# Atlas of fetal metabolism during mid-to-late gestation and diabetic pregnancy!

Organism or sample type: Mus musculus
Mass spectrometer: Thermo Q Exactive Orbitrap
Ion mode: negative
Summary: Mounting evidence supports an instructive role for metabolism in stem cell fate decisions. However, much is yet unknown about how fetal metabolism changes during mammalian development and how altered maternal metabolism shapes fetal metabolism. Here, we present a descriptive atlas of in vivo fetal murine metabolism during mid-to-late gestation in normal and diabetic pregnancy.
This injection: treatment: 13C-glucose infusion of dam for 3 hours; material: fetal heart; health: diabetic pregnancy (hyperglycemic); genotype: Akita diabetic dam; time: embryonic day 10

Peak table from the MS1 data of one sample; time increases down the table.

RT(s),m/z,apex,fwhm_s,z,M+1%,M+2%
1110,184.952,2.9e4,177,-,-,-
1110,355.877,1.7e4,249,-,-,-
1110,430.818,1.1e4,49,-,-,-
1110,113.023,1.0e4,300,-,-,-
1114,318.857,1.1e4,132,-,-,-
1118,246.929,8.9e4,339,-,-,-
1121,154.946,3.0e4,114,-,-,-
1125,96.959,1.9e4,354,-,-,-
1125,195.951,1.4e4,318,-,-,-
1125,128.070,1.0e4,377,-,-,-
1125,350.020,1.0e4,46,-,-,-
1128,206.937,2.3e4,353,-,-,-
1128,287.880,1.4e4,235,-,-,-
1132,336.868,4.4e4,319,-,-,-
1132,232.924,1.4e4,225,-,-,-
1132,411.957,1.1e4,160,-,-,-
1132,114.935,1.1e4,74,-,-,-
1135,182.936,1.0e5,160,-,-,-
1135,184.932,3.3e4,18,-,-,-
1135,94.969,1.4e4,53,-,-,-
1135,112.935,1.2e4,89,-,-,-
1135,184.927,1.1e4,28,-,-,-
1139,182.956,9.7e4,46,-,-,-
1139,182.955,8.4e4,89,-,-,-
1139,183.028,6.7e4,14,-,-,-
1139,182.998,3.9e4,35,-,-,-
1139,78.958,1.6e4,337,-,-,-
1139,415.991,1.0e4,28,-,-,-
1142,116.927,1.6e5,28,-,-,-
1142,194.905,7.3e4,32,-,-,-
1142,185.027,2.3e4,21,-,-,-
1142,181.958,1.9e4,336,-,-,-
1142,117.927,1.9e4,71,-,-,-
1142,235.904,1.5e4,197,-,-,-
1142,278.922,1.2e4,301,-,-,-
1146,279.891,1.1e4,149,-,-,-
1149,182.991,9.4e4,179,-,-,-
1149,184.987,3.3e4,60,-,-,-
1149,210.080,1.2e4,159,-,-,-
1149,95.002,1.1e4,272,-,-,-
1153,146.965,1.3e4,57,-,-,-
1153,101.980,1.1e4,120,-,-,-
1157,118.008,1.3e4,354,-,-,-
1160,182.993,4.2e4,28,-,-,-
1160,154.946,2.7e4,29,-,-,-
1160,299.887,1.4e4,157,-,-,-
1160,246.905,1.4e4,18,-,-,-
1160,388.891,1.1e4,88,-,-,-
1164,183.030,6.2e4,60,-,-,-
1164,197.957,1.1e4,39,-,-,-
1168,254.919,2.3e5,342,-,-,-
1168,312.875,1.2e4,35,-,-,-
1171,315.885,2.5e4,334,-,-,-
1171,447.995,1.5e4,217,-,-,-
1171,320.865,1.4e4,132,-,-,-
1171,498.827,1.1e4,35,-,-,-
1174,182.897,7.0e4,17,-,-,-
1174,320.890,2.6e4,260,-,-,-
1174,182.946,2.6e4,42,-,-,-
1174,300.904,2.4e4,325,-,-,-
1174,184.893,2.2e4,63,-,-,-
1174,157.061,1.1e4,428,-,-,-
1174,94.955,1.0e4,94,-,-,-
1178,182.931,6.4e4,60,-,-,-
1178,234.932,3.0e4,325,-,-,-
1178,182.980,2.6e4,46,-,-,-
1178,117.039,2.4e4,354,-,-,-
1181,192.919,1.5e4,315,-,-,-
1181,372.914,1.3e4,320,-,-,-
1181,213.185,1.3e4,156,-,-,-
1185,372.876,2.7e4,332,-,-,-
1188,316.882,1.8e4,352,-,-,-
1188,198.989,1.5e4,332,-,-,-
1188,525.972,9.8e3,122,-,-,-
1192,182.937,1.1e5,74,-,-,-
1192,182.987,8.2e4,46,-,-,-
1192,191.019,1.7e4,354,-,-,-
1192,258.947,1.7e4,325,-,-,-
1192,94.969,1.5e4,163,-,-,-
1192,370.842,1.4e4,289,-,-,-
1192,166.030,1.0e4,176,-,-,-
1195,294.911,5.4e4,339,-,-,-
1195,256.916,1.8e4,336,-,-,-
1195,79.956,1.3e4,188,-,-,-
1195,212.974,1.1e4,90,-,-,-
1199,255.918,2.8e4,342,-,-,-
1202,256.902,1.0e4,97,-,-,-
1205,394.859,1.9e4,348,-,-,-
1209,194.951,1.9e5,332,-,-,-
1213,134.984,9.5e4,336,-,-,-
1213,182.943,1.3e4,65,-,-,-
1213,95.004,1.1e4,110,-,-,-
1216,183.028,7.1e4,17,-,-,-
1216,160.964,3.9e4,332,-,-,-
1216,208.953,2.2e4,326,-,-,-
1216,185.025,2.2e4,52,-,-,-
1216,294.923,1.4e4,322,-,-,-
1216,290.927,1.2e4,265,-,-,-
1216,96.996,1.0e4,244,-,-,-
1216,199.133,1.0e4,52,-,-,-
